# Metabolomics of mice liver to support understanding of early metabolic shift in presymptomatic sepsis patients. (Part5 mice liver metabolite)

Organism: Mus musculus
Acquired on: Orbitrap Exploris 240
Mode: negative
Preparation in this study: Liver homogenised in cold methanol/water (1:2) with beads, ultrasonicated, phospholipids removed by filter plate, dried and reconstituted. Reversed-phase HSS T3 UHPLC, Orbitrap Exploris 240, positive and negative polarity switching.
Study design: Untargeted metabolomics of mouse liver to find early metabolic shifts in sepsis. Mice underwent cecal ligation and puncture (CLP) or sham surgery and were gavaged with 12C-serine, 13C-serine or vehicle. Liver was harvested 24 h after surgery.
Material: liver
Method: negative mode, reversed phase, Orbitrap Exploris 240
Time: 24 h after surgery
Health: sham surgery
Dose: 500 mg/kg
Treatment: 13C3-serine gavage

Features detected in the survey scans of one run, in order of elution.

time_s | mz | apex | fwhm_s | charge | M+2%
65 | 194.946 | 1.3e5 | 4 | - | -
65 | 258.916 | 9.7e4 | 2 | - | -
65 | 342.877 | 8.8e4 | 3 | - | -
65 | 214.892 | 7.7e4 | 4 | - | -
65 | 198.945 | 5.2e4 | 2 | - | -
66 | 202.120 | 7.0e4 | 2 | - | -
66 | 333.059 | 5.7e4 | 5 | - | -
66 | 259.022 | 2.9e5 | 5 | - | -
66 | 140.012 | 2.1e5 | 3 | - | -
67 | 125.873 | 3.3e5 | 3 | - | -
67 | 138.860 | 1.2e5 | 5 | - | -
68 | 88.040 | 2.6e5 | 4 | - | -
68 | 225.062 | 2.4e5 | 3 | - | -
68 | 286.978 | 2.2e5 | 3 | - | -
68 | 271.004 | 2.1e5 | 3 | - | -
68 | 171.006 | 1.9e5 | 3 | - | -
68 | 127.870 | 1.9e5 | 3 | - | -
68 | 115.004 | 1.9e5 | 3 | - | -
68 | 221.926 | 1.2e5 | 3 | - | -
68 | 215.868 | 1.1e5 | 3 | - | -
68 | 113.036 | 1.0e5 | 2 | - | -
68 | 217.866 | 1.0e5 | 3 | - | -
68 | 137.036 | 9.6e4 | 3 | - | -
68 | 260.125 | 8.6e4 | 3 | - | -
68 | 114.020 | 7.3e4 | 3 | - | -
68 | 146.046 | 5.9e4 | 3 | - | -
68 | 300.049 | 3.6e5 | 3 | - | -
68 | 129.019 | 3.5e5 | 3 | - | -
68 | 96.960 | 3.5e5 | 9 | - | -
68 | 176.817 | 1.4e5 | 2 | - | -
69 | 142.944 | 2.9e5 | 5 | - | -
69 | 209.030 | 1.6e5 | 4 | - | -
69 | 158.931 | 1.4e5 | 5 | - | -
69 | 310.941 | 1.1e5 | 3 | - | -
69 | 210.910 | 1.1e5 | 3 | - | -
69 | 203.937 | 1.1e5 | 5 | - | -
69 | 144.952 | 9.0e4 | 4 | - | -
69 | 176.942 | 8.8e4 | 6 | - | -
69 | 273.157 | 7.0e4 | 3 | - | -
69 | 122.976 | 4.3e4 | 4 | - | -
69 | 214.049 | 3.2e5 | 3 | - | -
69 | 129.936 | 2.9e5 | 7 | - | -
69 | 221.903 | 2.5e5 | 3 | - | -
69 | 177.913 | 2.4e5 | 3 | - | -
69 | 205.035 | 1.7e5 | 8 | - | -
69 | 133.014 | 1.6e5 | 5 | - | -
69 | 108.013 | 1.5e5 | 3 | - | -
69 | 223.900 | 1.0e5 | 3 | - | -
69 | 85.947 | 9.7e4 | 6 | - | -
69 | 246.146 | 8.8e4 | 4 | - | -
69 | 173.009 | 6.0e4 | 3 | - | -
69 | 113.942 | 5.6e4 | 7 | - | -
69 | 142.937 | 5.3e4 | 5 | - | -
69 | 159.947 | 5.1e4 | 6 | - | -
70 | 274.974 | 2.2e5 | 3 | - | -
70 | 201.052 | 2.1e5 | 2 | - | -
70 | 233.971 | 1.7e5 | 3 | - | -
70 | 558.065 | 1.5e5 | 7 | - | -
70 | 299.919 | 8.9e4 | 4 | - | -
71 | 274.141 | 2.2e5 | 5 | - | -
71 | 285.990 | 9.5e4 | 4 | - | -
71 | 258.979 | 2.5e5 | 3 | - | -
71 | 225.099 | 1.9e5 | 3 | - | -
71 | 159.030 | 1.1e5 | 3 | - | -
71 | 217.976 | 9.2e4 | 3 | - | -
72 | 131.083 | 2.7e5 | 2 | - | -
72 | 325.125 | 2.7e5 | 3 | - | -
72 | 163.025 | 1.6e5 | 4 | - | -
72 | 255.110 | 1.1e5 | 3 | - | -
73 | 302.101 | 3.2e5 | 3 | - | -
73 | 75.009 | 2.8e5 | 4 | - | -
73 | 323.979 | 2.8e5 | 5 | - | -
73 | 211.001 | 2.1e5 | 4 | - | -
73 | 242.080 | 1.4e5 | 2 | - | -
73 | 351.026 | 9.4e4 | 3 | - | -
73 | 355.136 | 5.2e4 | 3 | - | -
73 | 286.989 | 5.0e4 | 3 | - | -
73 | 87.009 | 3.4e5 | 4 | - | -
73 | 245.971 | 3.4e5 | 3 | - | -
73 | 379.021 | 2.7e5 | 3 | - | -
73 | 85.030 | 2.6e5 | 3 | - | -
73 | 120.038 | 2.5e5 | 3 | - | -
73 | 286.974 | 2.4e5 | 2 | - | -
73 | 370.026 | 2.3e5 | 3 | - | -
73 | 277.033 | 2.3e5 | 3 | - | -
73 | 326.110 | 2.2e5 | 3 | - | -
73 | 546.173 | 2.1e5 | 3 | - | -
73 | 550.180 | 1.9e5 | 2 | - | -
73 | 201.071 | 1.4e5 | 3 | - | -
73 | 125.024 | 1.2e5 | 3 | - | -
73 | 198.061 | 1.1e5 | 5 | - | -
73 | 228.072 | 1.1e5 | 3 | - | -
73 | 158.939 | 9.0e4 | 3 | - | -
73 | 164.056 | 8.4e4 | 3 | - | -
73 | 73.030 | 7.0e4 | 3 | - | -
73 | 314.984 | 6.5e4 | 5 | - | -
73 | 83.014 | 6.5e4 | 4 | - | -
73 | 278.982 | 5.3e4 | 3 | - | -
73 | 180.054 | 5.0e4 | 3 | - | -
74 | 259.105 | 3.0e5 | 3 | - | -
74 | 220.040 | 2.6e5 | 4 | 1 | -
74 | 412.031 | 2.5e5 | 4 | 1 | -
74 | 277.973 | 2.5e5 | 7 | - | -
74 | 224.804 | 2.2e5 | 2 | - | -
74 | 181.071 | 2.2e5 | 3 | - | -
74 | 135.030 | 1.9e5 | 5 | - | -
74 | 300.040 | 1.9e5 | 3 | - | -
74 | 273.979 | 1.9e5 | 3 | - | -
74 | 226.801 | 1.8e5 | 3 | - | -
74 | 403.037 | 1.5e5 | 4 | - | -
74 | 167.952 | 1.3e5 | 3 | - | -
74 | 99.009 | 1.2e5 | 11 | - | -
74 | 92.034 | 1.1e5 | 4 | - | -
74 | 424.032 | 1.1e5 | 3 | - | -
74 | 122.045 | 8.1e4 | 3 | - | -
74 | 203.074 | 7.4e4 | 5 | - | -
75 | 139.985 | 2.1e5 | 3 | - | -
75 | 219.046 | 2.0e5 | 4 | - | -
75 | 242.052 | 1.5e5 | 5 | - | -
75 | 339.838 | 1.5e5 | 4 | - | -
75 | 217.048 | 1.5e5 | 3 | - | -
75 | 260.136 | 1.3e5 | 2 | - | -
75 | 220.050 | 1.3e5 | 4 | - | -
75 | 295.025 | 1.1e5 | 5 | - | -
75 | 267.030 | 7.1e4 | 5 | - | -
75 | 427.127 | 6.6e4 | 3 | - | -
75 | 171.947 | 5.7e4 | 7 | - | -
75 | 151.061 | 3.4e5 | 3 | - | -
75 | 339.110 | 2.2e5 | 3 | - | -
75 | 120.013 | 1.8e5 | 2 | - | -
75 | 275.054 | 1.6e5 | 3 | - | -
75 | 247.057 | 1.3e5 | 3 | - | -
75 | 229.047 | 1.1e5 | 3 | - | -
75 | 187.038 | 9.6e4 | 2 | - | -
75 | 197.067 | 7.9e4 | 3 | - | -
75 | 283.105 | 6.3e4 | 3 | - | -
75 | 239.077 | 5.0e4 | 2 | - | -
76 | 247.041 | 3.3e5 | 3 | 1 | -
76 | 397.116 | 3.0e5 | 3 | - | -
76 | 194.104 | 1.4e5 | 3 | - | -
76 | 287.148 | 5.4e4 | 2 | - | -
77 | 116.929 | 2.1e5 | 17 | - | -
77 | 308.099 | 1.8e5 | 3 | - | -
77 | 162.982 | 1.5e5 | 11 | - | -
77 | 159.870 | 1.4e5 | 3 | - | -
77 | 178.881 | 1.1e5 | 3 | - | -
77 | 162.077 | 1.0e5 | 2 | - | -
77 | 230.126 | 9.5e4 | 3 | - | -
77 | 164.039 | 2.8e5 | 3 | - | -
77 | 174.088 | 8.2e4 | 3 | - | -
77 | 131.083 | 8.0e4 | 3 | - | -
77 | 116.035 | 5.8e4 | 3 | - | -
78 | 333.932 | 1.9e5 | 3 | - | -
78 | 339.898 | 1.9e5 | 3 | - | -
78 | 341.894 | 1.8e5 | 3 | - | -
78 | 387.115 | 1.6e5 | 3 | 1 | -
78 | 272.054 | 1.5e5 | 3 | - | -
78 | 350.070 | 8.1e4 | 3 | - | -
78 | 377.086 | 7.6e4 | 3 | 1 | -
78 | 307.915 | 7.2e4 | 3 | - | -
78 | 297.955 | 6.8e4 | 3 | - | -
78 | 341.109 | 5.9e4 | 3 | - | -
78 | 263.077 | 5.4e4 | 3 | - | -
78 | 236.078 | 5.3e4 | 3 | - | -
78 | 301.926 | 5.1e4 | 4 | - | -
78 | 275.002 | 5.0e4 | 3 | - | -
78 | 274.052 | 4.7e4 | 3 | - | -
78 | 343.891 | 4.7e4 | 3 | - | -
78 | 307.925 | 4.4e4 | 2 | - | -
79 | 244.142 | 3.3e5 | 3 | - | -
79 | 237.934 | 3.0e5 | 4 | - | -
79 | 242.078 | 1.6e5 | 3 | - | -
79 | 197.808 | 1.4e5 | 5 | - | -
79 | 335.929 | 1.3e5 | 3 | - | -
79 | 195.811 | 1.0e5 | 5 | - | -
79 | 277.904 | 8.9e4 | 2 | - | -
79 | 199.805 | 6.8e4 | 5 | - | -
79 | 265.015 | 6.5e4 | 2 | - | -
79 | 357.104 | 5.2e4 | 4 | - | -
79 | 296.917 | 4.3e4 | 4 | - | -
79 | 247.963 | 1.6e5 | 4 | - | -
79 | 339.838 | 1.0e5 | 11 | - | -
79 | 177.041 | 7.5e4 | 3 | - | -
79 | 293.968 | 6.5e4 | 3 | - | -
80 | 220.083 | 3.0e5 | 3 | 1 | -
80 | 233.078 | 3.0e5 | 3 | - | -
80 | 145.062 | 2.4e5 | 3 | - | -
80 | 308.971 | 2.1e5 | 4 | - | -
80 | 345.864 | 2.0e5 | 3 | - | -
80 | 274.918 | 1.7e5 | 2 | - | -
80 | 347.860 | 1.7e5 | 2 | - | -
80 | 170.833 | 1.1e5 | 10 | - | -
80 | 423.963 | 1.0e5 | 2 | - | -
80 | 266.088 | 1.0e5 | 4 | - | -
80 | 319.000 | 8.8e4 | 4 | - | -
80 | 495.001 | 8.7e4 | 2 | - | -
80 | 254.986 | 7.9e4 | 3 | - | -
80 | 168.836 | 6.7e4 | 10 | - | -
80 | 422.107 | 5.8e4 | 3 | - | -
80 | 271.915 | 5.4e4 | 4 | - | -
